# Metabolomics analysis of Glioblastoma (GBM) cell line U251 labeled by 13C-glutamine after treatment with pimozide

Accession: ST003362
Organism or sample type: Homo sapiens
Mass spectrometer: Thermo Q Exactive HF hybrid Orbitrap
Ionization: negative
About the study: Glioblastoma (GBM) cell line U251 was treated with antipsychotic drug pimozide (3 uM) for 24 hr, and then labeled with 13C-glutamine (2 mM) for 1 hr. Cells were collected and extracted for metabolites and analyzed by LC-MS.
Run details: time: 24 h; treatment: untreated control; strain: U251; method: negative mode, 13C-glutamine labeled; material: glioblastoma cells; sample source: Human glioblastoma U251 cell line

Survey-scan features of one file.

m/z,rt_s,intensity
145.051,284,2.5e6
162.982,284,1.7e6
131.035,285,5.2e6
144.992,286,1.8e6
135.971,286,1.9e6
112.986,287,2.0e7
68.996,287,3.2e6
332.096,287,5.4e6
192.034,287,4.6e6
165.019,288,1.2e7
121.030,288,3.3e6
437.214,288,2.2e7
218.103,288,1.5e8
318.028,288,5.2e6
254.080,288,4.3e6
286.091,289,2.1e6
281.099,289,4.6e6
197.808,289,8.7e6
195.811,289,7.1e6
100.933,291,5.7e6
144.923,291,3.7e6
100.961,291,2.3e6
99.926,292,2.7e6
115.921,292,2.3e6
117.019,294,1.1e7
121.033,294,4.4e6
161.045,300,6.4e6
133.052,302,1.0e7
128.035,302,4.0e6
255.822,305,6.1e6
259.815,305,1.9e6
257.819,305,5.7e6
243.899,308,1.0e7
61.988,308,4.4e7
245.894,308,3.9e6
161.914,308,2.8e6
146.966,308,3.6e6
103.004,308,1.9e6
257.819,310,6.2e6
255.822,311,6.4e6
259.816,311,2.0e6
302.066,317,3.5e6
312.095,317,5.8e6
279.039,317,7.6e6
243.062,317,3.2e6
289.067,317,1.6e6
173.009,325,5.4e6
177.023,325,2.6e6
213.880,333,1.7e6
134.047,334,2.6e6
194.906,334,2.3e6
301.769,339,2.1e6
80.917,339,3.5e6
78.919,339,3.3e6
188.056,342,7.3e6
146.046,343,8.4e6
147.030,343,6.3e6
166.018,345,1.8e6
208.028,348,7.2e6
164.072,349,3.1e7
149.008,349,2.2e6
199.805,352,2.0e7
197.808,352,4.4e7
195.811,352,3.7e7
257.819,352,1.7e7
259.815,352,5.8e6
193.816,352,2.2e6
130.087,356,1.2e7
174.041,356,1.5e7
255.822,359,1.7e7
203.082,360,5.6e6
149.008,363,2.8e6
217.083,363,1.9e6
147.012,363,2.7e6
226.985,363,1.7e6
130.087,363,1.1e7
140.986,363,1.7e6
256.059,366,1.6e6
201.802,369,1.1e7
187.037,369,2.0e6
197.808,370,1.1e8
195.811,370,9.8e7
199.805,370,5.3e7
193.816,370,6.0e6
196.811,370,2.1e6
148.044,370,5.1e6
172.842,371,5.0e6
198.808,371,2.5e6
176.837,371,1.7e6
133.014,371,7.8e6
137.028,371,5.0e6
174.840,371,4.7e6
226.985,372,4.2e6
318.061,372,2.5e6
153.869,376,6.3e6
219.077,376,1.9e6
259.815,378,4.7e6
255.822,378,1.4e7
257.819,378,1.3e7
168.067,381,2.1e7
215.033,381,6.6e6
204.043,381,6.3e6
155.866,381,4.3e6
150.056,381,1.8e6
245.043,381,1.6e6
217.029,382,1.9e6
302.966,382,3.9e6
208.934,383,3.1e7
260.965,383,6.5e6
226.985,383,6.3e6
288.907,383,4.1e6
286.911,383,3.7e6
211.930,383,1.9e6
210.931,383,1.9e7
212.927,383,3.6e6
209.934,383,3.1e6
224.989,383,5.0e6
174.954,383,2.2e6
256.059,385,7.7e6
158.847,385,3.2e6
136.892,386,7.0e6
134.895,386,2.1e7
164.836,386,1.5e7
135.895,386,2.3e6
192.034,386,9.5e6
262.962,386,2.9e6
166.833,386,1.7e6
160.842,387,5.5e7
162.839,387,5.0e7
194.906,387,2.3e6
219.070,387,1.9e6
218.067,388,2.0e7
188.056,388,1.4e7
147.030,389,1.6e6
172.958,389,1.8e6
217.048,390,2.9e6
174.041,393,6.0e6
128.959,395,2.6e6
406.629,395,6.9e6
554.494,395,2.0e6
332.696,395,1.6e7
258.764,395,1.4e7
182.834,395,1.4e7
334.694,395,1.3e7
336.691,395,5.6e6
482.558,395,5.1e6
480.561,395,4.2e6
484.555,395,3.6e6
404.632,395,2.9e6
558.488,395,2.3e6
486.553,395,1.7e6
108.902,395,1.4e8
110.899,395,1.0e8
112.896,395,2.2e7
184.832,395,1.5e7
256.767,395,9.0e6
260.761,395,8.5e6
330.699,395,8.4e6
118.931,395,7.5e6
408.626,395,6.7e6
186.829,395,6.1e6
410.623,395,4.0e6
120.928,395,2.9e6
556.491,395,2.8e6
262.758,395,2.8e6
316.722,396,2.4e6
318.720,396,1.9e6
168.858,396,2.1e6
166.860,396,2.0e6
80.975,397,2.5e6
92.928,398,9.5e7
94.925,398,6.7e7
96.922,398,1.2e7
154.881,398,2.4e6
152.884,398,7.3e6
150.887,398,7.2e6
268.800,398,2.4e6
210.842,398,2.2e6
61.988,399,2.8e6
133.052,399,3.8e6
128.035,399,3.5e6
172.958,399,1.9e6
160.842,399,4.0e7
162.839,399,3.7e7
208.934,399,2.2e7
210.931,399,1.2e7
286.911,399,3.8e6
152.996,399,3.4e6
288.908,399,3.3e6
158.847,399,2.3e6
209.934,399,2.0e6
174.954,399,1.9e6
212.927,399,1.9e6
224.989,399,1.8e6
260.965,399,1.7e6
206.067,399,1.7e6
215.033,399,7.5e6
174.041,400,2.4e7
134.895,400,1.8e7
153.868,400,6.6e6
136.892,400,6.2e6
155.866,400,4.3e6
226.985,400,2.3e6
174.839,400,5.2e6
192.034,400,2.7e6
135.895,400,2.0e6
197.808,400,1.2e8
195.811,400,1.0e8
199.805,400,5.6e7
193.815,400,6.2e6
172.842,400,5.2e6
198.808,400,2.6e6
196.811,400,2.0e6
176.837,400,1.8e6
102.957,400,6.7e6
255.822,401,3.2e7
257.819,401,3.1e7
259.815,401,1.0e7
258.818,401,2.1e6
256.822,401,2.0e6
253.826,401,1.8e6
120.012,401,2.6e6
133.014,401,2.8e6
104.954,401,2.2e6
116.928,401,1.9e6
137.028,401,1.8e6
208.934,402,6.8e6
210.931,402,3.1e6
286.911,402,1.9e6
85.004,404,8.7e6
135.030,406,6.5e6
215.033,406,7.6e6
137.028,408,2.5e6
133.014,409,3.8e6
140.986,409,2.9e6
198.049,411,3.1e6
128.959,411,2.7e7
142.975,411,6.3e6
280.908,411,2.3e6
294.923,411,1.7e6
362.911,411,3.2e6
348.895,411,2.8e6
430.898,411,2.7e6
196.947,411,2.6e6
416.883,411,1.8e6
444.914,411,1.7e6
346.937,411,8.8e6
264.934,411,8.4e6
332.921,411,6.8e6
278.949,411,6.6e6
498.885,411,2.2e6
292.965,411,2.0e6
512.901,411,1.8e6
414.924,412,5.4e6
482.911,412,4.3e6
360.952,412,4.1e6
428.940,412,3.8e6
496.927,412,3.8e6
400.909,412,3.7e6
564.914,412,2.5e6
468.896,412,2.0e6
510.942,412,1.7e6
550.898,412,2.2e6
191.995,414,3.3e6
124.007,415,9.4e6
322.013,415,2.9e6
186.038,416,1.9e7
118.051,416,1.1e7
254.025,416,3.7e6
200.054,416,2.2e6
336.028,416,1.7e6
268.041,416,1.6e6
150.079,421,2.5e7
286.053,421,7.8e6
300.069,421,3.4e6
114.990,421,2.3e6
218.066,421,2.2e7
354.040,421,4.6e6
368.056,421,3.1e6
232.081,421,2.8e6
436.043,421,2.4e6
422.028,421,2.3e6
504.030,421,1.7e6
562.956,422,4.4e6
291.007,422,1.8e6
452.922,423,3.9e6
630.944,423,3.3e6
508.984,423,2.0e6
480.953,423,1.0e7
616.929,423,3.5e6
330.963,423,3.1e7
316.947,423,2.1e7
344.979,423,1.7e7
398.950,423,1.6e7
412.966,423,1.3e7
466.938,423,1.0e7
384.935,423,8.9e6
548.940,423,6.2e6
494.969,423,5.7e6
534.925,423,4.9e6
358.994,423,4.4e6
602.912,423,2.2e6
520.909,423,1.6e6
127.001,423,8.3e7
248.960,423,3.5e7
262.976,423,3.3e7
180.973,423,2.5e7
209.004,423,4.2e6
112.986,423,2.8e8
194.988,423,1.7e7
644.960,424,1.8e6
276.991,426,1.2e7
141.017,426,7.6e6
426.982,426,5.1e6
331.967,426,2.2e6
576.972,426,2.0e6
128.004,426,2.9e6
328.058,428,1.1e7
396.045,428,8.0e6
418.027,428,2.7e6
464.033,428,2.3e6
486.014,428,2.1e6
401.062,428,2.0e6
410.061,428,1.7e6
311.093,428,2.3e6
306.076,429,1.0e7
333.075,429,2.7e6
179.056,431,8.1e6
225.061,431,2.7e7
239.077,431,4.0e6
377.007,435,1.9e6
371.990,435,1.7e6
172.023,435,1.4e7
231.059,435,1.6e6
104.035,436,1.6e7
219.050,436,1.4e7
241.032,436,1.3e7
214.033,436,1.1e7
236.015,436,1.1e7
168.028,436,7.3e6
309.019,436,5.2e6
304.002,436,4.4e6
102.056,436,3.3e6
186.038,436,2.3e6
323.035,436,2.0e6
233.065,436,1.8e6
217.043,436,1.6e6
173.045,436,8.4e6
106.069,436,3.6e6
342.079,436,3.2e6
364.061,436,2.4e6
347.096,436,2.0e6
239.025,436,1.7e6
149.056,436,7.4e6
128.035,436,3.6e6
151.063,436,6.4e7
146.046,436,5.3e7
150.059,436,2.2e6
133.052,436,4.0e6
320.097,436,3.9e6
325.114,436,2.2e6
315.081,436,1.7e6
171.006,441,2.1e6
320.062,443,4.3e6
342.044,443,3.0e6
132.030,445,1.6e7
136.044,445,8.6e6
221.999,445,3.1e6
228.064,446,2.7e6
200.017,446,2.6e6
210.028,451,1.4e7
232.010,451,1.2e7
299.997,451,4.1e6
96.969,451,2.2e6
78.959,451,1.9e6
606.073,459,5.8e6
628.056,459,2.3e6
172.958,462,1.9e6
149.008,462,1.7e6
133.014,463,4.0e6
137.028,463,2.4e6
232.944,463,2.0e6
191.020,463,1.6e7
195.033,463,7.6e6
275.124,463,2.6e6
164.957,463,1.7e7
284.915,463,3.0e6
166.975,463,2.8e6
178.973,463,2.8e6
336.887,464,4.5e6
216.928,465,2.8e7
314.905,465,2.1e7
198.918,465,6.1e6
254.913,465,4.8e6
434.864,465,3.7e6
532.840,465,2.7e6
510.858,465,2.5e6
176.936,465,6.3e7
412.882,465,1.4e7
174.947,465,5.7e6
